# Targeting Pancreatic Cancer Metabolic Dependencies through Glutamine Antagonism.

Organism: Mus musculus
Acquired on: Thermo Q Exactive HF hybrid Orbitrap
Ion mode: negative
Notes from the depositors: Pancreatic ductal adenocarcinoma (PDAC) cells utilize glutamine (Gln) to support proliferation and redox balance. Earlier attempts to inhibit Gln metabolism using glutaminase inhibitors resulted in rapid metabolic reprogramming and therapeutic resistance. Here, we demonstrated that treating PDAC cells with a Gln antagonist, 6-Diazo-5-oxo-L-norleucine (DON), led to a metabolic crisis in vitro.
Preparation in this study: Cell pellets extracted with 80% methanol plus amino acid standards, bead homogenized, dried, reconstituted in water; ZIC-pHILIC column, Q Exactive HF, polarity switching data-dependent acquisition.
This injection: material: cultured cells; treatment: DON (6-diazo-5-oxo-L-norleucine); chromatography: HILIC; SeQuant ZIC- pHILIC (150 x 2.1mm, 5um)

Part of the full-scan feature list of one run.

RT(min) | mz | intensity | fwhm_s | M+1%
21.31 | 128.036 | 3.5e4 | 12 | -
21.38 | 91.005 | 5.5e4 | 5 | -
21.38 | 91.037 | 5.3e4 | 5 | -
21.40 | 166.015 | 2.8e4 | 12 | -
21.42 | 168.049 | 2.7e4 | 62 | -
21.45 | 122.024 | 2.8e4 | 8 | -
21.47 | 165.018 | 6.9e4 | 43 | -
21.49 | 158.943 | 5.9e4 | 62 | -
21.49 | 91.005 | 5.5e4 | 33 | -
21.49 | 127.982 | 4.3e4 | 12 | -
21.54 | 122.026 | 2.8e4 | 25 | -
21.61 | 91.005 | 5.4e4 | 7 | -
21.61 | 127.983 | 4.2e4 | 7 | -
21.63 | 122.025 | 2.6e4 | 8 | -
21.67 | 125.899 | 1.1e5 | 139 | -
21.67 | 93.018 | 5.6e4 | 26 | -
21.67 | 128.035 | 4.3e4 | 183 | -
21.70 | 94.996 | 1.1e5 | 17 | -
21.70 | 91.036 | 5.8e4 | 11 | -
21.70 | 172.998 | 5.5e4 | 15 | -
21.70 | 170.020 | 3.4e4 | 43 | -
21.70 | 166.092 | 2.8e4 | 11 | -
21.70 | 76.981 | 2.7e4 | 11 | -
21.72 | 155.946 | 4.6e4 | 34 | -
21.72 | 179.055 | 3.5e4 | 90 | -
21.74 | 212.834 | 2.9e4 | 402 | -
21.77 | 167.057 | 2.8e4 | 89 | -
21.81 | 94.963 | 1.1e5 | 26 | -
21.81 | 172.915 | 5.5e4 | 17 | -
21.81 | 122.027 | 3.0e4 | 11 | -
21.81 | 166.014 | 2.9e4 | 44 | -
21.84 | 139.006 | 1.1e5 | 89 | -
21.86 | 94.996 | 1.1e5 | 26 | -
21.88 | 165.018 | 6.2e4 | 62 | -
21.88 | 91.006 | 4.8e4 | 14 | -
21.88 | 172.917 | 4.5e4 | 14 | -
21.88 | 156.943 | 3.5e4 | 82 | -
21.93 | 172.999 | 4.7e4 | 11 | -
21.95 | 122.027 | 2.7e4 | 16 | -
22.00 | 122.028 | 2.7e4 | 8 | -
